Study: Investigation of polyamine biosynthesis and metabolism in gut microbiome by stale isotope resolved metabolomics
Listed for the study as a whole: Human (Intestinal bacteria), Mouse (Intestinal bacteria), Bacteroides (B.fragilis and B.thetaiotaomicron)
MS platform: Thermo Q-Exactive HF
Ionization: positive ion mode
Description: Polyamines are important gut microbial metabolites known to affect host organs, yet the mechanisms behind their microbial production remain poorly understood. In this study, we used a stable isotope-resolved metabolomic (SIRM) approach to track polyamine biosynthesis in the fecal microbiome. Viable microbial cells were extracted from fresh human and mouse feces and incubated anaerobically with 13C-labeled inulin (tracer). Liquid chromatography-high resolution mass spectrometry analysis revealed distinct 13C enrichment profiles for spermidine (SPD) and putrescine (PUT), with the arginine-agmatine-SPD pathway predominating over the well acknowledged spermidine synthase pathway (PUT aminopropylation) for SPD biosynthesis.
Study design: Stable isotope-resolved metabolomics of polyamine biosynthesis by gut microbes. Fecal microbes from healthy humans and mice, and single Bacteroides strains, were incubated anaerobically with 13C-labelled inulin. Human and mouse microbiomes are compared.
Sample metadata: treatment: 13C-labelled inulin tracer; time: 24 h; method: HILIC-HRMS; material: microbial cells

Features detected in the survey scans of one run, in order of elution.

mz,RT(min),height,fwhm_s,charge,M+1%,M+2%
446.846,20.06,1.5e6,2,1,5,-
380.900,20.06,1.5e6,20,1,6,-
486.864,20.06,1.4e6,18,1,7,3
464.882,20.06,1.4e6,2,1,6,4
526.883,20.06,1.3e6,19,1,8,4
548.865,20.06,1.1e6,2,1,8,5
570.847,20.06,1.1e6,2,-,-,-
632.847,20.06,1.0e6,2,-,-,-
136.021,20.06,1.0e6,9,-,-,-
301.141,20.06,9.9e5,2,1,13,-
146.165,20.06,9.0e5,2,1,12,-
654.829,20.06,7.6e5,2,-,-,-
208.938,20.06,7.3e5,2,-,-,-
716.829,20.06,7.0e5,2,1,14,-
508.846,20.06,6.9e5,19,-,-,-
358.892,20.06,6.5e5,4,1,3,-
297.240,20.06,6.4e5,2,1,18,-
283.224,20.06,5.3e5,1,1,15,-
552.810,20.06,5.1e5,10,1,10,-
358.918,20.06,5.0e5,21,-,-,-
676.810,20.06,4.7e5,10,-,-,-
530.828,20.06,4.3e5,2,-,-,-
643.838,20.06,4.1e5,2,1,12,-
590.856,20.06,3.8e5,2,-,-,-
738.811,20.06,3.8e5,2,-,-,-
559.856,20.06,3.7e5,2,-,-,-
674.838,20.06,3.6e5,2,-,-,-
234.077,20.06,3.4e5,2,-,-,-
612.838,20.06,3.2e5,2,-,-,-
694.847,20.06,2.8e5,14,-,-,-
727.820,20.06,2.6e5,13,-,-,-
413.873,20.06,2.6e5,1,-,-,-
273.167,20.06,2.5e5,1,1,10,-
215.125,20.06,2.4e5,1,-,-,-
822.792,20.06,2.2e5,2,-,-,-
621.855,20.06,2.1e5,2,1,19,-
73.065,20.09,8.5e5,1,-,-,-
103.131,20.10,8.3e5,1,-,-,-
136.021,20.10,6.4e5,3,-,-,-
60.045,20.10,3.9e5,7,-,-,-
73.065,20.11,7.1e5,2,-,-,-
73.065,20.15,7.3e5,3,-,-,-
128.948,20.15,2.2e5,2,-,-,-
128.949,20.15,2.1e5,2,-,-,-
74.097,20.15,1.7e6,4,-,-,-
64.017,20.15,1.5e6,4,-,-,-
72.081,20.15,1.2e6,2,1,4,-
80.050,20.15,1.1e6,5,-,-,-
136.021,20.15,6.0e5,3,-,-,-
106.972,20.15,4.4e5,4,-,-,-
60.045,20.15,4.2e5,3,-,-,-
73.065,20.17,8.4e5,2,-,-,-
136.021,20.20,7.5e5,2,-,-,-
114.092,20.22,2.6e6,2,-,-,-
74.097,20.22,1.5e6,2,-,-,-
136.021,20.22,8.4e5,5,-,-,-
62.983,20.23,2.2e6,3,-,-,-
74.061,20.23,1.3e6,13,-,-,-
80.050,20.23,1.0e6,8,-,-,-
60.045,20.23,4.3e5,6,-,-,-
73.065,20.24,8.0e5,3,-,-,-
72.081,20.25,8.3e5,4,-,-,-
89.108,20.25,7.5e5,3,-,-,-
74.097,20.25,1.5e6,3,-,-,-
78.956,20.25,4.5e5,3,-,-,-
89.108,20.29,8.4e5,2,-,-,-
78.956,20.29,7.5e5,2,-,-,-
60.045,20.29,3.3e5,3,-,-,-
184.920,20.32,6.1e5,10,-,-,-
250.891,20.32,4.0e5,8,-,-,-
266.865,20.33,2.4e5,7,-,-,-
114.092,20.33,2.5e6,8,-,-,-
74.061,20.33,1.2e6,4,-,-,-
80.050,20.33,1.0e6,4,-,-,-
74.097,20.36,2.4e6,6,-,-,-
136.021,20.37,8.1e5,5,-,-,-
94.930,20.38,2.1e6,3,-,-,-
78.956,20.38,1.8e6,6,-,-,-
74.061,20.38,1.8e6,7,-,-,-
73.065,20.38,1.3e6,12,-,-,-
80.050,20.38,1.3e6,6,-,-,-
89.108,20.38,9.5e5,6,-,-,-
60.045,20.38,4.7e5,7,-,-,-
101.060,20.38,4.0e5,6,-,-,-
88.076,20.38,2.6e5,13,-,-,-
200.894,20.40,4.0e5,9,-,-,-
136.021,20.41,7.0e5,9,-,-,-
282.839,20.41,2.3e5,8,-,-,-
96.928,20.43,3.8e5,4,-,-,-
60.045,20.45,3.7e5,3,-,-,-
89.108,20.46,6.2e5,2,-,-,-
139.112,20.48,3.6e5,12,-,-,-
89.108,20.49,4.8e5,1,-,-,-
101.060,20.50,3.7e5,11,-,-,-
74.097,20.51,2.2e6,2,-,-,-
74.061,20.51,1.7e6,2,-,-,-
80.050,20.51,1.3e6,3,-,-,-
73.065,20.51,1.2e6,5,-,-,-
96.928,20.51,1.0e6,15,-,-,-
72.081,20.51,9.0e5,6,-,-,-
89.108,20.51,8.6e5,3,-,-,-
138.919,20.51,3.5e5,5,-,-,-
114.092,20.53,2.4e6,4,-,-,-
72.081,20.53,6.0e5,5,-,-,-
216.868,20.53,5.2e5,16,-,-,-
60.045,20.53,4.5e5,5,-,-,-
139.112,20.53,3.4e5,4,-,-,-
138.919,20.53,3.2e5,10,-,-,-
74.097,20.53,1.7e6,3,-,-,-
232.841,20.53,5.8e5,14,-,-,-
276.831,20.53,4.6e5,14,-,-,-
314.787,20.53,3.7e5,13,-,-,-
298.813,20.53,3.2e5,17,-,-,-
376.787,20.53,2.2e5,13,-,-,-
136.021,20.55,6.7e5,2,-,-,-
60.045,20.56,3.7e5,2,-,-,-
136.022,20.58,6.4e5,1,-,-,-
89.108,20.59,5.9e5,2,-,-,-
139.112,20.59,3.6e5,3,-,-,-
74.061,20.60,1.6e6,4,-,-,-
74.097,20.60,1.5e6,3,-,-,-
73.065,20.60,1.3e6,5,-,-,-
133.086,20.60,9.5e5,25,-,-,-
78.956,20.60,6.5e5,2,-,-,-
60.045,20.60,4.2e5,7,-,-,-
74.097,20.61,1.8e6,5,-,-,-
74.061,20.61,1.4e6,6,-,-,-
72.081,20.61,7.7e5,6,-,-,-
80.050,20.62,1.1e6,4,-,-,-
78.956,20.64,5.7e5,5,-,-,-
73.065,20.68,8.7e5,4,-,-,-
60.045,20.71,4.6e5,4,-,-,-
101.060,20.71,3.7e5,4,-,-,-
80.050,20.74,2.2e6,2,1,5,-
103.131,20.74,1.8e6,5,1,3,-
133.086,20.74,1.8e6,1,1,5,1
72.081,20.74,1.3e6,2,1,4,-
89.108,20.74,1.3e6,1,1,5,-
96.928,20.74,1.0e6,1,-,-,-
136.021,20.74,9.4e5,6,-,-,-
78.956,20.74,9.3e5,1,-,-,-
102.092,20.74,5.2e5,8,1,6,-
88.076,20.74,4.0e5,5,-,-,-
145.122,20.74,3.5e5,10,1,8,-
104.071,20.74,3.0e5,1,-,-,-
79.022,20.74,2.9e5,1,-,-,-
99.081,20.74,2.5e5,1,-,-,-
87.045,20.74,2.2e5,1,-,-,-
119.107,20.74,2.0e5,1,-,-,-
146.165,20.75,1.3e6,5,1,12,-
148.172,20.75,1.2e6,8,-,-,-
250.051,20.75,6.7e5,24,1,7,9
74.061,20.77,1.2e6,3,-,-,-
74.097,20.78,2.1e6,6,-,-,-
72.081,20.78,6.9e5,2,-,-,-
101.060,20.78,3.6e5,2,-,-,-
78.956,20.80,3.9e5,1,-,-,-
146.165,20.83,1.3e6,3,-,-,-
160.172,20.83,1.2e6,18,-,-,-
136.021,20.83,1.2e6,5,1,8,-
171.149,20.83,1.2e6,25,1,10,-
261.242,20.83,1.0e6,23,1,16,1
371.101,20.83,8.2e5,4,1,25,17
205.086,20.83,7.7e5,25,1,14,-
139.112,20.83,6.4e5,21,1,10,-
153.127,20.83,6.0e5,4,1,11,-
251.185,20.83,5.1e5,24,1,13,-
391.284,20.83,5.1e5,16,1,27,3
236.113,20.83,4.0e5,25,1,10,-
214.090,20.83,3.9e5,21,1,11,5
171.113,20.83,3.7e5,3,-,-,-
162.178,20.83,3.5e5,8,-,-,-
149.977,20.83,3.4e5,14,-,-,-
308.279,20.83,3.3e5,25,1,18,-
143.107,20.83,2.5e5,25,1,10,-
159.065,20.83,2.2e5,15,1,8,-
101.060,20.85,4.6e5,2,-,-,-
78.956,20.85,4.0e5,4,-,-,-
74.061,20.85,1.8e6,2,-,-,-
60.045,20.85,5.2e5,7,-,-,-
74.097,20.89,1.9e6,3,-,-,-
136.021,20.89,8.2e5,3,-,-,-
89.108,20.89,8.0e5,5,-,-,-
72.081,20.89,6.8e5,3,-,-,-
60.045,20.90,4.5e5,3,1,4,-
101.060,20.90,3.6e5,6,-,-,-
74.097,20.91,2.1e6,4,-,-,-
72.081,20.91,7.3e5,3,-,-,-
60.045,20.95,4.5e5,4,-,-,-
74.061,20.95,1.7e6,4,-,-,-
156.149,20.96,3.4e5,23,-,-,-
80.050,20.97,1.2e6,3,-,-,-
89.108,20.97,7.8e5,1,-,-,-
101.060,20.97,3.5e5,2,-,-,-
163.182,20.99,2.9e5,18,-,-,-
74.097,20.99,2.4e6,2,1,5,-
136.021,21.00,9.3e5,5,-,-,-
144.927,21.00,3.2e5,12,-,-,-
103.131,21.00,1.8e6,3,-,-,-
73.065,21.00,1.2e6,7,-,-,-
89.108,21.00,9.9e5,2,-,-,-
104.071,21.00,2.9e5,3,-,-,-
